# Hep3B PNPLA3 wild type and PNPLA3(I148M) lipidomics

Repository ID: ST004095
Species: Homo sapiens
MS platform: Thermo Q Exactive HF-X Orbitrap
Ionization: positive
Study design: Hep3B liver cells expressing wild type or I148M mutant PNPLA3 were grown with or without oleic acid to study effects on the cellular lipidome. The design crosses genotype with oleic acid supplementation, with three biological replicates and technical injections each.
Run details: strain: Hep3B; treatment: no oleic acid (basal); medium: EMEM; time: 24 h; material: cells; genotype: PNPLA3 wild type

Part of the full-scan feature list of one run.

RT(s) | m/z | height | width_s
980 | 608.5973 | 2.3e6 | 9
980 | 590.5868 | 2.3e6 | 10
980 | 767.6550 | 7.6e5 | 11
980 | 745.5988 | 7.4e5 | 12
980 | 896.6369 | 1.5e6 | 11
980 | 740.6389 | 1.1e6 | 11
980 | 868.6774 | 1.0e6 | 23
980 | 1008.2889 | 9.3e5 | 5
980 | 1007.2886 | 8.9e5 | 6
980 | 660.6289 | 7.9e5 | 6
980 | 682.6113 | 7.4e5 | 5
980 | 642.6193 | 6.3e5 | 5
980 | 652.6345 | 6.2e5 | 7
980 | 787.6037 | 5.0e5 | 31
981 | 800.6158 | 1.3e6 | 8
981 | 867.6661 | 6.9e5 | 17
981 | 659.5130 | 5.5e5 | 218
982 | 990.7444 | 6.8e5 | 7
982 | 820.5119 | 6.0e5 | 16
982 | 806.9390 | 5.9e5 | 18
983 | 572.5762 | 7.7e5 | 6
984 | 716.6193 | 8.1e5 | 5
984 | 956.8743 | 7.5e5 | 7
984 | 721.5759 | 7.2e5 | 6
985 | 939.8481 | 3.7e6 | 8
985 | 847.6249 | 1.3e6 | 18
985 | 961.8301 | 5.6e5 | 5
986 | 866.6628 | 1.1e6 | 19
986 | 919.8789 | 6.2e5 | 8
987 | 1269.0996 | 1.7e6 | 11
988 | 1294.1110 | 1.3e6 | 4
988 | 671.5582 | 6.3e6 | 5
988 | 1153.8294 | 4.7e6 | 6
988 | 846.6216 | 2.9e6 | 17
988 | 1158.7846 | 2.7e6 | 6
988 | 367.3204 | 2.5e6 | 6
988 | 687.5328 | 2.0e6 | 5
988 | 632.6336 | 1.5e6 | 6
988 | 1118.7913 | 1.3e6 | 6
988 | 832.6215 | 9.1e5 | 8
988 | 814.6398 | 4.9e5 | 10
988 | 1321.1308 | 4.8e5 | 4
989 | 1268.0955 | 2.1e6 | 11
989 | 631.5650 | 1.4e6 | 5
989 | 1270.1025 | 7.5e5 | 12
990 | 670.6059 | 5.0e5 | 4
991 | 827.7000 | 4.9e6 | 14
991 | 648.6281 | 1.4e6 | 6
991 | 630.6180 | 9.4e5 | 6
992 | 579.5344 | 6.4e6 | 5
992 | 616.6026 | 6.4e6 | 5
992 | 313.2734 | 5.8e6 | 5
992 | 635.5009 | 4.6e6 | 5
992 | 656.5951 | 2.5e6 | 6
992 | 830.7072 | 2.3e6 | 4
992 | 780.6707 | 2.2e6 | 6
992 | 820.6621 | 1.6e6 | 8
992 | 1211.1097 | 1.5e6 | 4
992 | 688.5201 | 7.9e5 | 189
992 | 1232.0386 | 7.8e5 | 5
992 | 1253.1325 | 7.5e5 | 5
992 | 678.6504 | 6.2e5 | 6
992 | 668.6550 | 5.8e5 | 5
992 | 848.6242 | 5.6e5 | 15
992 | 597.5446 | 4.8e5 | 4
992 | 483.4082 | 4.7e5 | 245
993 | 1242.0806 | 5.1e6 | 6
993 | 339.2891 | 3.7e6 | 7
993 | 605.5500 | 3.4e6 | 5
993 | 790.6862 | 2.4e6 | 14
993 | 1237.1256 | 1.1e6 | 4
993 | 965.8634 | 8.7e5 | 7
993 | 678.6030 | 7.6e5 | 5
993 | 1258.0540 | 5.4e5 | 4
993 | 1293.8771 | 5.3e5 | 4
994 | 661.5163 | 3.1e6 | 12
995 | 851.6735 | 8.6e5 | 26
997 | 826.6306 | 9.4e5 | 8
998 | 758.6058 | 8.9e5 | 8
999 | 580.6024 | 2.6e6 | 6
999 | 602.5840 | 5.9e5 | 5
1001 | 850.6301 | 1.3e6 | 6
1001 | 684.6506 | 6.8e5 | 6
1002 | 686.5848 | 3.5e6 | 6
1002 | 1318.2326 | 3.1e6 | 4
1002 | 974.7497 | 2.8e6 | 6
1002 | 612.6073 | 1.8e6 | 5
1002 | 1296.2494 | 7.7e5 | 4
1002 | 676.6712 | 7.4e5 | 6
1002 | 654.6119 | 6.9e5 | 6
1002 | 706.6813 | 6.6e5 | 5
1002 | 264.2684 | 6.1e5 | 6
1002 | 830.6622 | 4.9e5 | 33
1002 | 239.1487 | 4.7e5 | 270
1003 | 654.6418 | 5.2e5 | 6
1005 | 808.6211 | 2.5e6 | 6
1005 | 838.6309 | 1.5e6 | 6
1006 | 1011.9169 | 2.8e6 | 6
1006 | 989.8617 | 2.0e6 | 7
1006 | 1026.9481 | 7.8e5 | 6
1006 | 986.9166 | 6.3e5 | 4
1006 | 898.6521 | 5.2e5 | 13
1006 | 1025.9347 | 5.0e5 | 6
1007 | 947.9110 | 3.5e6 | 6
1007 | 829.6966 | 1.2e6 | 5
1007 | 804.6919 | 9.3e5 | 18
1007 | 824.6694 | 7.8e5 | 18
1007 | 810.6827 | 6.2e5 | 5
1008 | 760.6208 | 4.7e5 | 7
1010 | 823.6663 | 1.5e6 | 18
1010 | 838.7119 | 1.2e6 | 6
1011 | 628.5993 | 1.7e6 | 6
1011 | 650.6569 | 1.0e6 | 6
1012 | 666.6520 | 4.5e6 | 6
1012 | 660.5688 | 1.5e6 | 6
1012 | 1266.2018 | 8.8e5 | 5
1012 | 586.5917 | 8.7e5 | 5
1012 | 634.6129 | 6.0e5 | 6
1013 | 714.6892 | 5.9e5 | 7
1013 | 697.6606 | 5.7e5 | 7
1014 | 674.6449 | 7.3e5 | 6
1014 | 696.6251 | 6.8e5 | 6
1014 | 656.6337 | 6.6e5 | 5
1017 | 1054.2964 | 3.4e6 | 5
1018 | 1081.3071 | 4.7e5 | 5
1019 | 828.6471 | 1.2e6 | 8
1019 | 636.6288 | 1.2e6 | 6
1019 | 892.6799 | 6.5e5 | 19
1022 | 768.6708 | 6.8e5 | 6
1022 | 751.5629 | 5.5e5 | 6
1022 | 773.6216 | 4.7e5 | 7
1023 | 876.6458 | 3.5e6 | 6
1023 | 760.6916 | 7.6e5 | 151
1023 | 698.6084 | 4.9e5 | 6
1024 | 684.6115 | 1.3e6 | 153
1024 | 614.6218 | 6.4e5 | 5
1026 | 1318.2325 | 3.0e6 | 4
1026 | 654.6379 | 1.3e6 | 5
1026 | 262.2527 | 5.6e5 | 5
1026 | 703.6538 | 5.4e5 | 67
1027 | 686.5849 | 2.8e6 | 6
1027 | 612.6080 | 1.5e6 | 5
1027 | 1296.2510 | 8.3e5 | 4
1027 | 706.6810 | 6.8e5 | 5
1027 | 780.6249 | 5.2e5 | 6
1028 | 876.6858 | 9.8e5 | 25
1028 | 850.6683 | 6.9e5 | 11
1029 | 383.3305 | 6.7e5 | 5
1034 | 662.6444 | 1.5e6 | 6
1034 | 644.6340 | 1.1e6 | 6
1034 | 624.6283 | 1.1e6 | 6
1034 | 727.5633 | 9.8e5 | 14
1035 | 986.8821 | 6.2e5 | 29
1037 | 870.6937 | 3.1e6 | 17
1038 | 776.6524 | 1.8e6 | 19
1038 | 650.6415 | 7.6e5 | 5
1038 | 874.6278 | 7.2e5 | 5
1038 | 698.6085 | 6.2e5 | 13
1038 | 918.6924 | 5.4e5 | 11
1038 | 816.7931 | 5.0e5 | 4
1039 | 844.6785 | 4.5e6 | 24
1039 | 878.6607 | 1.8e6 | 6
1039 | 822.5566 | 6.5e5 | 5
1039 | 808.9284 | 6.3e5 | 5
1039 | 797.6890 | 5.2e5 | 17
1039 | 803.6728 | 5.0e5 | 16
1040 | 815.6083 | 1.0e6 | 9
1040 | 819.7119 | 8.3e5 | 14
1040 | 815.7709 | 7.9e5 | 21
1040 | 1025.9318 | 7.6e5 | 6
1040 | 905.6699 | 6.6e5 | 16
1040 | 1011.9164 | 5.1e6 | 7
1040 | 984.9040 | 5.0e6 | 4
1040 | 989.8607 | 3.5e6 | 7
1040 | 1026.9454 | 9.1e5 | 7
1040 | 973.6580 | 5.0e5 | 10
1041 | 947.9105 | 5.5e6 | 7
1041 | 802.6310 | 3.1e6 | 9
1041 | 920.7082 | 9.0e5 | 16
1041 | 725.6094 | 8.3e5 | 98
1041 | 701.5481 | 8.1e5 | 7
1042 | 818.7084 | 4.6e6 | 16
1042 | 852.6840 | 2.4e6 | 23
1042 | 369.3511 | 1.5e6 | 9
1042 | 668.6548 | 9.5e5 | 4
1042 | 854.6937 | 5.7e5 | 16
1042 | 696.5930 | 4.7e5 | 5
1043 | 1164.8330 | 1.0e6 | 4
1043 | 703.5673 | 1.0e6 | 10
1044 | 384.3253 | 8.1e5 | 243
1044 | 230.1236 | 4.7e5 | 340
1045 | 853.6887 | 1.4e6 | 21
1045 | 874.6557 | 6.7e5 | 23
1046 | 828.6461 | 1.5e6 | 6
1047 | 680.6661 | 2.3e6 | 7
1048 | 1128.3147 | 1.7e6 | 5
1048 | 674.5838 | 1.2e6 | 7
1048 | 624.6278 | 5.0e5 | 6
1049 | 818.6624 | 1.5e6 | 23
1049 | 1325.1962 | 6.7e5 | 5
